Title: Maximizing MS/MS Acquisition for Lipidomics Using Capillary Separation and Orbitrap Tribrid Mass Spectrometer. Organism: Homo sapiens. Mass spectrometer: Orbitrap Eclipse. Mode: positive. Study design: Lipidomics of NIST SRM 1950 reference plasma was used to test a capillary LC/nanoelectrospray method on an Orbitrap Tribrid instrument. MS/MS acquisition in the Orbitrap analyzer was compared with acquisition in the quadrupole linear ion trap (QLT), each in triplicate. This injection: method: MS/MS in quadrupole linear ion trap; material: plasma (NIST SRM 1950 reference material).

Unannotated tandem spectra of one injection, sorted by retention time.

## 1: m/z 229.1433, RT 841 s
55.027:9
56.960:8
66.999:4
81.047:4
83.026:4
85.023:3
88.080:6
95.123:7
97.066:3
100.063:100
105.029:4
108.064:21
108.997:6
114.079:12
115.101:9
123.007:4
144.985:4
150.995:5
155.121:3
173.101:4
187.069:3
211.048:6

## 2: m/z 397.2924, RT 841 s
56.893:8
71.034:4
81.009:5
83.061:4
89.043:7
95.026:7
97.038:3
100.973:4
107.095:4
111.121:3
119.108:100
123.070:4
133.096:24
135.057:12
199.086:3
207.143:7
263.061:3
323.063:3
361.366:3
379.311:8
380.138:5
397.288:84

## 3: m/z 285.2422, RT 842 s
54.914:33
56.977:49
71.024:30
81.030:42
83.054:43
83.969:47
85.096:28
88.055:51
95.065:72
97.024:40
99.040:99
109.086:56
123.058:46
142.099:89
143.054:68
144.063:100
159.994:66
215.973:35
225.114:39
229.191:31
243.142:43
266.993:56

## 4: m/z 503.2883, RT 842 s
88.100:10
88.998:6
90.916:3
121.054:13
124.151:5
133.016:3
136.082:36
138.116:4
149.050:6
164.994:100
167.104:5
174.932:6
262.974:3
286.277:4
298.855:7
299.287:4
339.140:10
344.978:4
409.065:9
414.984:4
467.056:3
485.408:3

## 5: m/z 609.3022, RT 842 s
105.074:8
118.048:21
119.054:100
120.888:7
128.998:9
133.049:14
133.961:28
135.029:41
146.976:13
149.029:10
150.040:11
165.055:8
224.956:9
227.005:12
239.179:9
240.985:14
279.206:11
296.004:17
312.207:7
391.325:8
430.178:26
592.220:8

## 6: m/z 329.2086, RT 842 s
56.946:8
69.067:5
83.041:6
97.112:14
98.972:100
123.033:6
129.014:9
142.961:5
175.054:11
177.143:7
187.094:34
199.108:5
222.028:12
227.147:11
238.938:5
240.078:11
255.062:10
268.913:5
269.316:8
273.084:10
293.164:6
311.217:9

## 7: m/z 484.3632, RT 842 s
56.914:12
71.018:32
83.029:10
85.077:37
88.996:83
102.084:12
123.110:21
133.076:100
177.047:32
184.119:13
202.024:12
216.048:9
239.236:8
284.325:51
285.138:10
327.210:35
334.747:10
335.355:11
392.300:8
412.956:13
467.465:31
484.360:59

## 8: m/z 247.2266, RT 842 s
56.964:91
58.968:28
71.066:29
85.063:26
95.073:44
106.948:42
109.079:30
121.035:48
123.053:30
131.057:35
133.021:76
135.044:40
145.093:45
149.042:38
159.066:27
163.051:75
173.130:25
177.072:41
187.124:52
191.125:40
219.126:75
229.128:100

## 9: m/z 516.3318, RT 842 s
82.912:2
85.097:8
97.105:3
102.136:100
104.037:3
119.022:25
121.006:2
135.102:4
184.045:6
241.144:2
281.085:2
294.237:3
303.288:2
355.166:2
415.012:4
415.335:2
427.221:3
445.293:2
456.513:2
480.066:2
498.041:4
498.445:2

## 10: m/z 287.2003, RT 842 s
54.913:32
56.909:70
69.066:72
81.005:29
83.004:29
85.083:41
98.994:100
111.058:71
121.074:35
135.075:26
147.061:29
157.064:23
171.110:31
174.909:56
180.050:23
185.122:24
199.171:28
209.180:23
213.034:39
231.009:32
259.010:32
269.211:73

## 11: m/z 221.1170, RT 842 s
54.993:5
56.946:21
57.992:6
72.963:100
73.916:46
87.123:9
90.993:93
92.081:58
95.073:13
96.080:7
106.104:7
137.033:7
137.945:12
142.914:10
144.122:14
162.103:16
164.971:8
166.046:17
176.092:6
179.056:9
180.083:20
204.064:14

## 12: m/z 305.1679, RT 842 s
54.925:18
73.058:25
81.095:20
88.112:22
95.082:16
98.949:93
112.992:14
121.089:30
130.914:11
136.046:14
138.114:13
150.167:13
163.949:46
165.013:100
165.974:88
192.072:12
244.173:97
246.068:22
250.022:11
260.140:22
278.035:17
288.126:21

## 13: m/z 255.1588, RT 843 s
54.958:13
56.962:28
67.038:11
69.059:24
70.993:13
81.029:16
83.030:28
85.107:10
94.997:17
97.111:18
108.993:20
111.056:12
121.134:11
135.053:13
143.138:13
157.012:38
171.127:10
181.045:12
195.108:25
199.050:100
213.134:17
237.154:18

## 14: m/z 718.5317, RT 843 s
71.003:14
85.071:22
87.052:26
89.056:83
97.092:10
101.061:9
123.081:11
133.111:100
134.133:10
165.967:9
174.956:10
177.161:12
180.022:10
184.036:25
202.988:9
335.001:10
449.155:9
503.394:8
517.672:13
547.881:13
569.697:10
679.411:12

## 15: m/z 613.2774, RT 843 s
74.022:4
123.039:4
133.087:4
172.995:4
239.899:5
285.120:4
293.216:4
300.933:18
301.285:19
334.748:5
335.148:100
355.026:4
356.026:14
356.342:10
356.805:7
357.178:10
357.911:6
358.300:7
395.286:6
415.739:5
423.050:5
595.268:8

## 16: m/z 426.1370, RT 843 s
83.117:33
85.075:24
86.947:18
89.063:33
101.052:26
121.110:27
132.941:27
138.958:15
145.077:15
202.126:15
228.992:100
271.058:56
285.203:13
305.107:13
327.021:14
338.123:15
348.891:26
373.126:25
382.121:16
385.192:20
389.770:23
409.144:38

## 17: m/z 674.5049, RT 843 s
70.992:20
83.016:28
85.118:34
86.964:7
89.102:100
132.984:87
158.975:8
174.961:19
177.191:48
205.032:7
273.017:13
287.249:15
309.140:7
316.247:12
327.350:13
337.136:8
419.221:8
442.845:7
459.374:14
510.729:7
544.844:7
628.367:10

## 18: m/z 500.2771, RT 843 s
59.043:13
67.082:9
73.960:48
85.055:14
88.976:14
94.970:12
96.914:11
102.115:18
109.048:17
121.130:20
123.067:20
123.944:10
133.066:18
154.936:10
177.144:12
198.960:9
285.311:10
359.328:100
393.148:13
447.238:10
454.285:11
482.224:10

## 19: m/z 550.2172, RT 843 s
149.899:4
154.976:3
167.105:3
222.227:4
223.179:3
224.126:4
225.014:6
226.032:4
227.041:4
227.964:3
239.075:7
240.011:10
241.064:17
242.029:3
297.189:3
298.928:3
301.002:4
302.107:3
335.076:100
371.351:5
372.054:3
535.259:4

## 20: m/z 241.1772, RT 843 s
54.934:66
56.890:54
66.972:15
81.019:40
85.086:33
95.079:30
99.075:16
102.110:100
104.994:68
109.045:30
123.032:36
143.044:36
145.011:33
159.118:47
164.931:27
169.037:17
173.018:26
183.008:18
187.123:25
201.000:40
202.015:27
224.959:16

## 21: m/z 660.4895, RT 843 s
71.042:21
85.023:31
87.030:21
89.077:100
131.045:9
133.073:69
169.024:7
177.014:23
185.001:8
186.913:6
219.054:6
221.220:22
273.134:6
361.302:7
415.263:7
442.250:12
503.175:9
503.551:6
522.106:8
524.704:6
560.065:8
564.590:7

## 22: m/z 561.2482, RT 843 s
110.981:3
119.098:41
133.125:100
138.144:2
141.084:2
149.136:3
158.885:2
243.094:10
259.021:2
293.164:3
312.814:4
343.239:4
357.038:3
372.944:2
411.187:4
426.228:2
432.183:2
445.142:2
501.311:3
507.377:3
543.130:2
543.458:3

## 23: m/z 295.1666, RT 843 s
57.024:15
73.030:22
81.050:3
83.003:4
85.092:3
91.030:23
95.074:4
109.056:3
120.980:3
123.046:5
133.167:7
137.056:4
161.142:4
165.018:3
178.989:3
193.107:3
221.169:8
225.065:100
227.023:15
239.139:5
249.219:5
277.200:6

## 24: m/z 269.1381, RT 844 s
54.923:39
57.003:37
67.036:8
68.965:19
71.091:17
81.075:18
82.082:9
87.988:14
94.982:20
97.036:14
99.102:100
100.073:56
107.054:7
109.015:22
123.046:10
124.108:10
134.984:7
138.167:17
150.068:7
158.106:20
228.143:10
252.151:9

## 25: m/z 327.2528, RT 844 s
57.035:14
67.004:14
71.045:7
81.014:9
84.992:9
94.983:16
99.011:100
109.065:8
121.037:8
123.166:10
152.005:7
153.020:19
171.139:8
174.985:17
215.072:14
228.972:10
233.004:39
251.020:14
253.198:7
267.160:12
271.135:14
309.232:11

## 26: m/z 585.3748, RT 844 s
102.089:59
119.126:75
122.972:69
124.102:51
133.130:29
171.016:22
184.102:53
202.020:65
242.110:22
251.124:20
284.113:90
285.222:20
371.212:26
385.315:100
459.354:20
485.308:40
522.515:22
525.131:29
543.390:22
549.146:52
567.137:33
568.209:33

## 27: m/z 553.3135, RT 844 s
123.069:9
154.901:12
179.064:12
223.090:21
224.004:13
225.179:15
226.067:11
227.048:13
240.179:13
241.253:39
243.032:10
334.888:14
335.252:37
336.152:100
354.339:26
355.169:13
359.035:12
365.255:22
371.208:25
401.477:10
501.331:9
537.312:14

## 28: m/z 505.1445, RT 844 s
88.949:21
95.075:28
120.987:73
122.979:37
133.111:22
138.068:53
151.161:29
165.114:41
166.916:23
168.016:50
184.057:95
217.002:24
283.266:24
296.312:21
298.833:24
347.894:24
359.034:23
369.295:30
405.734:27
406.374:32
412.155:100
420.247:40

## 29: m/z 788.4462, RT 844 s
115.065:7
123.092:29
136.014:25
152.073:9
175.036:7
184.184:12
218.037:11
310.375:8
331.222:12
356.998:10
371.230:100
371.734:13
383.208:33
419.191:80
419.768:9
441.122:11
513.817:8
618.480:8
631.376:8
642.885:9
707.296:7
752.408:12

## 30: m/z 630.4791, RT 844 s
71.000:25
85.095:16
89.021:78
97.106:15
110.918:9
119.091:100
123.100:8
133.039:78
161.039:9
177.082:28
194.847:10
201.214:9
219.191:9
221.146:11
283.140:8
327.076:14
450.455:11
456.891:20
468.227:20
541.412:20
585.228:28
613.551:24

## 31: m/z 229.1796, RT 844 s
54.981:11
56.956:8
68.969:18
81.085:6
85.074:5
88.079:6
95.108:11
97.064:4
100.041:100
105.092:6
107.998:24
109.087:7
114.025:15
123.121:4
131.125:6
141.083:4
145.065:4
150.993:9
159.050:6
173.051:7
183.076:4
211.200:5

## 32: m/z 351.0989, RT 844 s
56.957:28
58.930:38
68.947:22
80.990:50
83.003:37
95.008:32
101.049:100
123.087:89
133.000:28
135.057:23
143.046:24
184.063:22
193.142:34
202.123:54
203.072:22
228.019:47
253.118:22
291.235:23
295.052:39
305.134:21
315.052:19
333.208:91

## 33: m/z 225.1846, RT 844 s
54.957:100
57.009:10
66.997:4
69.068:9
71.003:7
79.041:13
81.055:36
83.089:3
85.059:4
95.045:9
97.028:4
99.086:5
105.008:48
109.074:7
123.082:8
137.104:6
147.004:7
151.094:5
165.088:4
169.109:5
183.143:5
197.146:6

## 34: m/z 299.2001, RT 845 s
54.978:37
57.053:74
67.032:22
68.970:19
71.073:33
81.007:23
83.080:36
95.032:37
99.056:21
108.942:28
111.002:26
123.111:28
132.947:19
154.962:24
165.105:19
187.021:19
197.254:32
229.103:24
243.071:31
253.199:51
281.103:100
284.882:20

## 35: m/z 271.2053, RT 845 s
54.957:42
57.009:99
66.994:40
69.033:95
70.990:77
81.035:88
83.022:65
85.064:44
88.036:31
95.096:100
97.079:56
99.052:53
109.083:94
121.096:48
135.038:32
136.982:33
142.016:44
147.094:31
197.130:30
211.137:32
215.082:38
253.054:51

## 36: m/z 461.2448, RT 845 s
119.095:20
148.924:7
151.004:5
166.986:5
223.017:6
225.010:8
227.159:6
238.980:10
240.133:4
241.098:11
241.946:4
243.121:7
255.002:8
297.048:5
298.899:4
301.069:6
331.140:14
387.188:100
405.210:7
412.737:4
443.241:9
461.246:49

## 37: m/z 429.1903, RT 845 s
71.041:10
72.986:21
80.982:7
90.971:18
98.999:51
119.089:28
123.036:10
133.055:96
139.140:17
140.014:9
149.043:21
167.134:15
185.155:12
203.130:42
204.148:41
205.077:17
208.895:22
225.045:7
341.002:19
358.953:100
411.160:16
429.187:60

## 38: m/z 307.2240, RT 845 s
56.950:30
69.068:21
80.936:17
85.015:17
92.990:18
98.989:22
107.098:16
109.005:37
121.097:100
123.013:25
135.076:17
137.038:24
147.064:17
148.996:31
151.088:19
163.052:16
189.193:16
213.061:32
247.243:21
251.133:29
271.224:30
289.149:62

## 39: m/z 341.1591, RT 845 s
54.948:18
56.944:4
71.055:4
73.009:52
81.041:8
82.969:5
85.118:4
91.066:43
95.023:5
99.079:100
109.050:4
121.077:7
123.064:6
135.172:4
137.089:4
175.015:5
225.160:5
269.033:4
285.151:10
305.188:5
323.237:13
324.955:17

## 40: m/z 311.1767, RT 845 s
57.034:13
68.976:5
71.054:5
72.936:19
81.016:5
83.045:7
91.091:20
95.133:11
97.080:6
109.119:6
111.080:6
123.122:7
195.142:7
199.086:15
221.068:79
225.067:41
226.989:6
237.143:10
239.070:100
255.072:46
265.103:5
293.234:15

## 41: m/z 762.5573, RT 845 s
70.996:16
82.985:25
85.084:29
86.948:44
89.051:100
117.019:17
131.117:14
133.063:99
147.055:17
177.048:33
184.011:14
225.984:12
300.918:13
309.170:13
335.153:14
336.131:15
424.385:12
449.298:37
449.818:13
450.461:40
543.130:12
547.217:12

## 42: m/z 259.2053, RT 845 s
56.973:42
58.056:46
58.931:30
81.054:31
83.032:24
95.100:34
99.029:37
100.985:29
105.126:26
111.021:53
123.067:47
128.990:76
159.053:28
160.964:28
173.138:100
175.056:30
185.106:45
189.187:30
199.122:34
203.244:32
217.188:28
241.192:52

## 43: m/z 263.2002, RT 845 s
56.973:18
66.959:12
69.048:17
81.113:21
82.972:13
85.069:11
93.077:14
95.078:100
119.000:12
121.121:19
123.118:18
133.019:35
135.128:15
149.027:11
163.030:13
164.912:11
175.065:11
189.179:12
207.108:12
217.162:11
221.054:15
245.118:30

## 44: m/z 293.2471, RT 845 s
80.987:2
95.085:2
101.049:8
109.084:2
121.114:1
123.077:100
148.990:7
175.114:1
177.203:1
193.146:2
197.022:15
202.103:1
233.140:1
275.072:3

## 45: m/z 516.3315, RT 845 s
73.019:12
85.075:13
91.092:12
102.115:100
119.140:67
123.153:40
136.023:29
181.982:18
184.055:23
202.057:39
221.060:62
225.063:51
239.050:43
241.203:37
284.937:14
355.002:15
368.234:18
368.776:14
445.923:18
450.348:14
485.195:20
499.242:16

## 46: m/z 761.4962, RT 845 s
123.034:8
182.115:7
184.054:21
298.964:15
300.031:29
300.671:14
301.978:8
334.969:15
335.325:13
345.263:9
357.129:18
360.145:9
417.020:7
418.035:8
449.301:100
449.748:10
568.819:8
587.945:8
638.308:9
675.059:8
719.555:7
725.281:9

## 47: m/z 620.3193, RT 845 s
87.065:9
89.020:62
121.050:16
133.054:74
157.079:7
165.051:18
177.045:22
184.061:100
201.136:7
209.137:11
221.046:7
222.162:12
233.187:28
277.165:72
284.022:12
321.338:18
339.965:13
340.294:8
491.441:8
592.404:7
603.482:20
603.925:6

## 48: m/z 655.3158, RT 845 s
83.044:10
123.139:10
239.080:6
241.117:12
308.212:6
313.205:15
343.093:6
356.967:7
357.393:10
369.066:29
379.239:7
413.679:6
432.831:6
437.114:32
487.202:18
517.143:6
543.154:100
572.304:6
599.300:86
599.975:8
637.200:12
638.288:17

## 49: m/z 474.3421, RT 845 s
73.047:32
83.101:30
89.097:47
95.071:44
119.098:34
122.083:30
123.141:79
124.055:38
133.084:100
141.021:38
149.021:46
164.939:35
166.038:31
219.911:28
263.186:45
359.213:28
360.213:62
403.795:34
419.285:38
439.404:41
457.532:33
458.295:33

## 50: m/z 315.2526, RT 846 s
54.924:79
57.012:49
70.970:29
81.046:59
82.061:24
91.090:100
92.084:76
93.071:37
95.095:24
97.030:28
121.084:54
139.152:100
149.075:63
150.074:22
151.050:29
185.074:31
187.103:76
203.079:93
225.148:29
226.063:94
227.083:22
269.174:24

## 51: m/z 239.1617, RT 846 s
44.947:5
57.020:8
68.930:5
71.033:3
73.001:3
81.064:3
89.072:5
91.068:33
95.089:5
104.968:6
119.042:100
121.065:3
122.890:3
133.040:3
137.047:5
141.042:3
165.116:4
183.041:4
193.067:3
197.159:4
211.082:3
221.102:12

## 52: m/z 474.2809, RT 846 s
55.933:27
56.916:24
83.094:17
84.009:38
85.916:19
89.076:93
119.074:64
121.064:21
125.148:39
133.114:100
135.003:16
165.059:61
170.177:15
177.130:20
209.082:20
216.051:22
219.062:21
249.112:15
260.110:16
263.263:46
359.194:90
457.221:64

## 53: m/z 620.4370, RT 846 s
87.076:7
89.003:62
119.078:8
120.972:14
131.106:11
133.035:49
147.147:12
164.958:25
175.160:11
177.152:28
184.038:100
222.129:11
228.114:9
231.056:9
233.250:20
240.987:10
277.197:70
321.150:11
339.922:11
491.137:17
602.367:11
603.312:21

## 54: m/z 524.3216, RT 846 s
56.052:100
81.004:39
86.031:70
115.071:54
129.017:27
136.134:25
138.134:77
174.973:37
177.027:45
181.139:25
183.791:60
237.127:39
252.043:29
255.115:34
270.100:64
310.039:28
358.871:44
383.236:72
478.243:25
493.011:24
506.173:40
506.842:28

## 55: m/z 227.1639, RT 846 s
54.971:100
57.015:4
69.018:6
71.007:2
73.069:20
81.018:3
83.040:50
84.912:3
93.044:2
95.039:5
96.995:2
99.085:2
107.122:2
108.999:3
121.116:4
123.096:3
143.046:2
149.071:2
153.041:2
157.056:2
171.156:2
209.075:4

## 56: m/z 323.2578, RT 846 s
57.018:48
66.940:24
81.024:43
83.019:31
95.120:80
97.021:24
98.996:35
119.101:24
121.018:33
123.120:95
133.067:30
135.018:51
137.098:41
147.036:29
149.114:31
205.027:25
211.043:58
263.206:45
267.038:100
277.091:32
287.120:33
305.308:72

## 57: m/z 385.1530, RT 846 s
72.923:27
84.967:17
91.016:21
99.036:19
119.103:26
120.122:25
120.998:20
148.964:26
161.843:32
166.940:35
223.062:37
225.082:84
226.109:27
227.069:96
241.102:46
245.899:17
297.196:17
298.173:20
298.783:24
301.004:20
331.190:100
369.282:26

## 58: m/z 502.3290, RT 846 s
58.972:6
71.030:5
86.094:8
88.063:100
89.000:7
119.053:21
122.987:6
130.999:4
133.088:8
135.069:9
139.071:5
147.120:5
148.938:6
158.986:4
209.097:4
210.011:5
262.933:5
361.363:11
403.370:5
415.187:5
442.468:6
484.340:6

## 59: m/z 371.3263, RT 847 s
54.977:5
56.936:18
71.063:19
73.050:30
83.084:4
91.065:25
101.065:45
111.041:75
119.046:3
129.106:100
147.038:40
149.004:9
151.004:5
166.970:9
168.994:5
268.279:36
269.033:8
283.183:3
285.031:46
299.138:7
300.990:10
355.051:18

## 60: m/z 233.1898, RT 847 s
55.057:23
56.990:69
58.895:21
69.001:29
71.002:22
81.082:29
93.113:18
95.009:25
106.994:43
121.050:50
123.159:24
133.100:22
135.047:43
147.130:19
149.108:21
158.989:35
173.166:28
177.028:43
187.119:26
191.126:50
215.098:44
218.076:100
